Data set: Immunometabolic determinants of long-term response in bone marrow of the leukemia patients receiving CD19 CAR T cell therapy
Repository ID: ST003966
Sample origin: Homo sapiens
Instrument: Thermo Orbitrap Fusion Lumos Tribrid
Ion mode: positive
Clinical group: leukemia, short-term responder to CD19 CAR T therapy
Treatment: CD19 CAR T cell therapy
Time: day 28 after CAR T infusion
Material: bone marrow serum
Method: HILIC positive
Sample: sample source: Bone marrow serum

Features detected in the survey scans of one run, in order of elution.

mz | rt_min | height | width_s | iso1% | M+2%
266.1656 | 4.56 | 7.5e5 | 43 | - | -
132.9872 | 4.56 | 1.8e5 | 13 | - | -
381.1712 | 4.56 | 1.7e5 | 16 | - | -
178.2903 | 4.57 | 7.1e5 | 4 | - | -
209.1536 | 4.57 | 3.9e5 | 40 | - | -
253.0206 | 4.57 | 3.6e5 | 29 | - | -
147.0805 | 4.57 | 3.0e5 | 54 | - | -
258.2065 | 4.57 | 2.7e5 | 40 | - | -
336.3261 | 4.57 | 2.4e5 | 40 | - | -
528.3077 | 4.57 | 1.8e5 | 32 | - | -
122.0713 | 4.58 | 8.5e5 | 20 | - | -
578.2542 | 4.58 | 6.4e5 | 39 | - | -
292.1183 | 4.58 | 2.3e5 | 49 | - | -
114.0913 | 4.59 | 9.8e5 | 18 | - | -
380.1678 | 4.59 | 4.8e5 | 47 | - | -
221.1369 | 4.59 | 2.3e5 | 8 | - | -
198.1488 | 4.59 | 2.0e5 | 19 | - | -
169.0971 | 4.59 | 1.8e5 | 20 | - | -
129.0658 | 4.60 | 8.6e5 | 8 | - | -
123.0804 | 4.60 | 3.9e5 | 38 | - | -
148.0968 | 4.60 | 3.7e5 | 48 | - | -
212.1646 | 4.60 | 2.4e5 | 51 | - | -
267.0837 | 4.60 | 2.2e5 | 27 | - | -
280.2636 | 4.60 | 1.8e5 | 10 | - | -
144.9822 | 4.61 | 1.2e6 | 50 | - | -
104.9923 | 4.61 | 3.8e5 | 5 | - | -
261.1599 | 4.61 | 2.9e5 | 48 | - | -
338.1577 | 4.61 | 2.8e5 | 39 | - | -
606.2841 | 4.61 | 1.7e5 | 21 | - | -
102.1277 | 4.62 | 9.7e5 | 2 | - | -
244.1908 | 4.62 | 6.1e5 | 40 | - | -
280.1366 | 4.62 | 4.7e5 | 43 | - | -
250.0253 | 4.62 | 2.5e5 | 9 | - | -
301.0895 | 4.62 | 2.0e5 | 14 | - | -
178.2871 | 4.63 | 7.5e5 | 9 | - | -
258.1087 | 4.64 | 4.4e5 | 18 | - | -
289.2570 | 4.64 | 3.1e5 | 27 | - | -
186.9946 | 4.64 | 2.3e5 | 5 | - | -
438.2980 | 4.64 | 1.8e5 | 32 | - | -
264.1429 | 4.65 | 3.7e5 | 31 | - | -
338.3419 | 4.65 | 1.7e5 | 23 | - | -
270.1028 | 4.66 | 3.9e5 | 24 | - | -
222.1127 | 4.66 | 3.3e5 | 37 | - | -
168.9826 | 4.66 | 1.8e5 | 35 | - | -
218.1541 | 4.67 | 2.5e5 | 38 | - | -
211.9930 | 4.67 | 2.1e5 | 20 | - | -
461.2072 | 4.67 | 1.9e5 | 22 | - | -
81.0447 | 4.68 | 1.0e6 | 3 | - | -
97.0760 | 4.68 | 9.6e5 | 12 | - | -
139.1229 | 4.68 | 8.6e5 | 5 | - | -
88.0757 | 4.68 | 7.3e5 | 22 | - | -
97.0396 | 4.68 | 7.1e5 | 20 | - | -
262.1439 | 4.68 | 5.5e5 | 40 | - | -
378.1698 | 4.68 | 3.2e5 | 49 | - | -
664.4572 | 4.68 | 2.5e5 | 18 | - | -
87.0440 | 4.68 | 2.2e5 | 33 | - | -
186.2217 | 4.68 | 2.0e5 | 9 | - | -
154.0863 | 4.68 | 1.9e5 | 39 | - | -
496.4189 | 4.68 | 1.8e5 | 30 | - | -
222.1491 | 4.68 | 1.7e5 | 27 | - | -
108.0556 | 4.69 | 1.9e6 | 9 | - | -
74.0600 | 4.69 | 7.8e5 | 19 | - | -
210.0091 | 4.69 | 1.8e5 | 28 | - | -
550.6288 | 4.69 | 1.6e5 | 43 | - | -
102.1277 | 4.69 | 1.4e6 | 5 | - | -
234.0432 | 4.69 | 9.2e5 | 18 | - | -
363.1803 | 4.69 | 1.7e5 | 30 | - | -
228.1960 | 4.70 | 1.0e6 | 46 | - | -
146.9804 | 4.70 | 5.7e5 | 43 | - | -
205.1336 | 4.70 | 2.6e5 | 47 | - | -
336.3109 | 4.70 | 2.1e5 | 50 | - | -
217.0163 | 4.70 | 1.7e5 | 21 | - | -
395.2062 | 4.71 | 2.5e5 | 39 | - | -
109.1012 | 4.71 | 2.4e5 | 24 | - | -
191.0703 | 4.71 | 2.2e5 | 49 | - | -
160.0604 | 4.71 | 2.2e5 | 37 | - | -
146.0601 | 4.71 | 2.1e5 | 17 | - | -
468.3891 | 4.71 | 2.1e5 | 20 | - | -
226.1803 | 4.72 | 1.1e6 | 42 | - | -
118.0651 | 4.72 | 4.3e5 | 26 | - | -
81.0447 | 4.73 | 9.7e5 | 3 | - | -
147.0553 | 4.73 | 3.4e5 | 39 | - | -
438.3789 | 4.73 | 2.7e5 | 9 | - | -
97.0648 | 4.73 | 2.2e5 | 29 | - | -
424.3634 | 4.73 | 2.0e5 | 42 | - | -
109.0648 | 4.73 | 1.9e5 | 22 | - | -
380.3370 | 4.73 | 1.7e5 | 16 | - | -
496.3745 | 4.74 | 3.9e5 | 10 | - | -
294.2065 | 4.74 | 2.2e5 | 40 | - | -
81.0699 | 4.74 | 2.0e5 | 35 | - | -
191.1431 | 4.74 | 1.8e5 | 25 | - | -
250.1439 | 4.74 | 1.7e5 | 27 | - | -
162.0662 | 4.75 | 8.8e5 | 48 | - | -
337.2738 | 4.75 | 2.9e5 | 38 | - | -
482.4048 | 4.75 | 2.2e5 | 6 | - | -
579.2565 | 4.75 | 2.2e5 | 7 | - | -
339.2893 | 4.75 | 2.1e5 | 46 | - | -
123.1168 | 4.75 | 1.6e5 | 13 | - | -
352.3209 | 4.77 | 4.4e5 | 42 | - | -
113.0458 | 4.77 | 4.2e5 | 46 | - | -
352.3058 | 4.77 | 3.5e5 | 54 | - | -
605.2768 | 4.77 | 1.8e5 | 30 | - | -
218.0925 | 4.78 | 5.7e5 | 55 | - | -
290.2692 | 4.78 | 2.8e5 | 37 | - | -
95.0855 | 4.78 | 2.7e5 | 25 | - | -
128.0706 | 4.78 | 2.5e5 | 43 | - | -
491.2836 | 4.78 | 2.0e5 | 23 | - | -
137.0458 | 4.79 | 1.1e6 | 6 | - | -
97.0760 | 4.79 | 9.9e5 | 6 | - | -
285.0945 | 4.79 | 7.5e5 | 50 | - | -
253.1046 | 4.79 | 4.7e5 | 44 | - | -
496.2849 | 4.79 | 2.2e5 | 16 | - | -
394.3527 | 4.79 | 1.8e5 | 35 | - | -
102.1277 | 4.80 | 1.4e6 | 4 | - | -
249.1598 | 4.80 | 3.2e5 | 40 | - | -
295.1372 | 4.80 | 2.3e5 | 48 | - | -
106.0400 | 4.80 | 2.2e5 | 22 | - | -
109.0760 | 4.80 | 2.1e5 | 34 | - | -
502.2925 | 4.81 | 9.6e5 | 52 | 30 | -
128.1069 | 4.81 | 4.1e5 | 39 | - | -
481.3119 | 4.81 | 3.1e5 | 54 | - | -
207.1240 | 4.81 | 2.3e5 | 49 | - | -
424.3424 | 4.81 | 2.3e5 | 12 | - | -
214.9875 | 4.81 | 1.9e5 | 30 | - | -
200.9967 | 4.81 | 1.8e5 | 61 | - | -
139.1229 | 4.82 | 1.0e6 | 11 | - | -
130.1590 | 4.82 | 8.8e5 | 44 | - | -
228.0198 | 4.82 | 4.2e5 | 41 | - | -
305.2688 | 4.82 | 3.4e5 | 46 | - | -
118.0651 | 4.82 | 3.4e5 | 36 | - | -
170.1175 | 4.82 | 2.5e5 | 34 | - | -
135.0440 | 4.83 | 2.5e5 | 24 | - | -
74.0600 | 4.84 | 7.1e5 | 24 | - | -
179.1179 | 4.84 | 2.5e5 | 24 | - | -
89.0597 | 4.84 | 1.6e5 | 18 | - | -
178.2876 | 4.85 | 8.9e5 | 7 | - | -
84.0637 | 4.85 | 1.8e5 | 34 | - | -
363.1544 | 4.85 | 1.7e5 | 24 | - | -
335.2793 | 4.86 | 3.6e5 | 46 | - | -
217.1047 | 4.86 | 3.4e5 | 41 | - | -
500.2762 | 4.86 | 1.7e5 | 8 | - | -
202.2165 | 4.87 | 8.7e5 | 51 | - | -
106.0862 | 4.87 | 2.9e5 | 49 | - | -
139.0627 | 4.87 | 2.3e5 | 16 | - | -
202.0532 | 4.88 | 1.4e6 | 16 | - | -
291.2532 | 4.88 | 4.9e5 | 57 | - | -
350.1576 | 4.88 | 3.2e5 | 42 | - | -
322.2953 | 4.88 | 3.1e5 | 44 | - | -
74.0983 | 4.88 | 2.3e5 | 5 | - | -
198.1852 | 4.88 | 2.2e5 | 31 | - | -
181.1699 | 4.88 | 2.0e5 | 6 | - | -
257.3032 | 4.88 | 1.8e5 | 23 | - | -
354.3368 | 4.88 | 1.7e5 | 17 | - | -
178.2906 | 4.89 | 7.7e5 | 8 | - | -
308.2797 | 4.89 | 3.5e5 | 54 | - | -
80.0495 | 4.89 | 2.2e5 | 35 | - | -
242.2116 | 4.89 | 1.8e5 | 32 | - | -
161.0709 | 4.90 | 1.2e6 | 18 | - | -
129.0658 | 4.90 | 5.6e5 | 14 | - | -
163.0502 | 4.91 | 3.8e5 | 53 | - | -
191.1543 | 4.91 | 2.6e5 | 49 | - | -
81.0447 | 4.92 | 1.3e6 | 9 | - | -
145.0760 | 4.92 | 3.1e5 | 50 | - | -
224.1758 | 4.92 | 3.0e5 | 39 | - | -
416.2643 | 4.92 | 2.4e5 | 53 | - | -
242.2844 | 4.92 | 2.0e5 | 33 | - | -
100.0393 | 4.92 | 1.7e5 | 12 | - | -
88.0757 | 4.93 | 8.3e5 | 17 | - | -
784.5837 | 4.93 | 1.7e5 | 5 | - | -
97.0396 | 4.94 | 1.1e6 | 14 | - | -
534.2954 | 4.94 | 2.7e5 | 26 | - | -
283.1752 | 4.94 | 2.3e5 | 16 | - | -
165.1386 | 4.94 | 1.9e5 | 20 | - | -
256.2999 | 4.94 | 7.3e5 | 27 | - | -
221.0922 | 4.94 | 4.2e5 | 42 | - | -
230.1401 | 4.94 | 4.1e5 | 51 | - | -
152.0473 | 4.94 | 3.4e5 | 48 | - | -
177.1387 | 4.94 | 3.3e5 | 42 | - | -
214.2530 | 4.94 | 2.4e5 | 18 | - | -
227.2007 | 4.94 | 2.1e5 | 44 | - | -
526.2922 | 4.95 | 3.1e5 | 46 | - | -
432.2807 | 4.95 | 1.7e5 | 7 | - | -
454.2928 | 4.96 | 1.0e6 | 58 | - | -
464.2828 | 4.96 | 4.8e5 | 13 | 36 | -
496.2849 | 4.96 | 2.7e5 | 15 | - | -
176.1282 | 4.96 | 2.1e5 | 13 | - | -
97.0396 | 4.97 | 1.1e6 | 3 | - | -
178.2874 | 4.97 | 8.1e5 | 3 | - | -
517.3305 | 4.98 | 2.2e5 | 7 | - | -
134.0964 | 4.98 | 1.7e5 | 37 | - | -
102.1277 | 4.99 | 1.6e6 | 11 | - | -
81.0447 | 5.00 | 1.3e6 | 12 | - | -
139.1230 | 5.00 | 1.2e6 | 10 | - | -
496.3948 | 5.00 | 3.0e5 | 47 | - | -
476.2762 | 5.00 | 2.0e5 | 16 | - | -
238.1915 | 5.00 | 1.8e5 | 32 | - | -
97.0760 | 5.01 | 9.2e5 | 13 | - | -
88.0756 | 5.01 | 8.1e5 | 2 | - | -
344.2278 | 5.01 | 2.4e5 | 29 | - | -
97.0396 | 5.02 | 1.2e6 | 5 | - | -
